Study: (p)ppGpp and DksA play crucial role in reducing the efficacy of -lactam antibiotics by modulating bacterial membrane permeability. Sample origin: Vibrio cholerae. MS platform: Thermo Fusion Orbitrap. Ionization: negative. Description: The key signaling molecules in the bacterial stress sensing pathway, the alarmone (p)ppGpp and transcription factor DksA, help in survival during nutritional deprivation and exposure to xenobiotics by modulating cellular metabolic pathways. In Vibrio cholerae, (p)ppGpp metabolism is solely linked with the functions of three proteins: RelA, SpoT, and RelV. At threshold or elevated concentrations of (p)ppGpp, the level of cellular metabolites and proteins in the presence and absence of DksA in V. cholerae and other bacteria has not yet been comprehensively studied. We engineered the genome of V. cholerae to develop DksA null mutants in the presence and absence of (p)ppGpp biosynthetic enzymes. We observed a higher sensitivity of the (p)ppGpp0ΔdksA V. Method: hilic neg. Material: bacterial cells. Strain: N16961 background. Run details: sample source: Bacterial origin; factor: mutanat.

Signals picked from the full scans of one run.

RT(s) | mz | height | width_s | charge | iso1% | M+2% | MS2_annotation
175 | 695.333 | 1.0e5 | 84 | - | - | - |
175 | 328.484 | 9.6e4 | 71 | - | - | - |
175 | 301.983 | 9.3e4 | 71 | - | - | - |
175 | 248.979 | 7.8e4 | 71 | - | - | - |
175 | 696.664 | 7.6e4 | 82 | 1 | 12 | - |
175 | 127.943 | 7.3e4 | 73 | - | - | - |
175 | 303.980 | 6.9e4 | 73 | - | - | - |
175 | 497.659 | 6.1e4 | 75 | - | - | - |
177 | 836.675 | 9.8e4 | 87 | 3 | 120 | - |
177 | 694.002 | 8.4e4 | 80 | 1 | 25 | - |
180 | 944.013 | 7.0e4 | 87 | - | - | - |
188 | 836.010 | 1.4e5 | 84 | - | - | - |
191 | 117.019 | 1.1e6 | 52 | 1 | 4 | 1 |
191 | 94.990 | 1.8e5 | 66 | - | - | - |
191 | 73.029 | 1.1e5 | 50 | - | - | - |
191 | 96.987 | 8.8e4 | 71 | - | - | - |
193 | 131.035 | 1.8e5 | 52 | - | - | - | C5H7O4-
193 | 197.973 | 1.7e5 | 71 | - | - | - |
193 | 145.050 | 1.5e5 | 39 | 1 | 8 | - | C6H9O4-
193 | 838.672 | 1.0e5 | 82 | 1 | 16 | - |
193 | 498.991 | 8.9e4 | 75 | - | - | - |
193 | 410.222 | 8.1e4 | 11 | 1 | 21 | 32 |
193 | 106.923 | 8.1e4 | 73 | - | - | - |
193 | 498.325 | 7.7e4 | 75 | - | - | - |
193 | 839.338 | 7.6e4 | 87 | - | - | - |
193 | 499.656 | 7.1e4 | 75 | - | - | - |
195 | 116.035 | 2.5e5 | 55 | 1 | 5 | - | C4H6NO3-
195 | 838.006 | 2.0e5 | 84 | - | - | - |
195 | 112.985 | 1.5e5 | 55 | - | - | - |
195 | 462.990 | 9.8e4 | 85 | - | - | - |
195 | 108.920 | 8.4e4 | 69 | - | - | - |
195 | 159.066 | 7.0e4 | 55 | - | - | - |
195 | 331.480 | 6.4e4 | 68 | - | - | - |
198 | 102.019 | 1.6e5 | 57 | - | - | - |
198 | 158.082 | 7.1e4 | 68 | - | - | - |
198 | 129.019 | 6.9e4 | 53 | - | - | - |
200 | 122.025 | 3.1e6 | 7 | 1 | 6 | - | C6H4NO2-
200 | 89.024 | 9.4e5 | 11 | 1 | 3 | - |
200 | 133.050 | 4.2e5 | 9 | 1 | 5 | - |
200 | 111.020 | 3.5e5 | 7 | 1 | 4 | - |
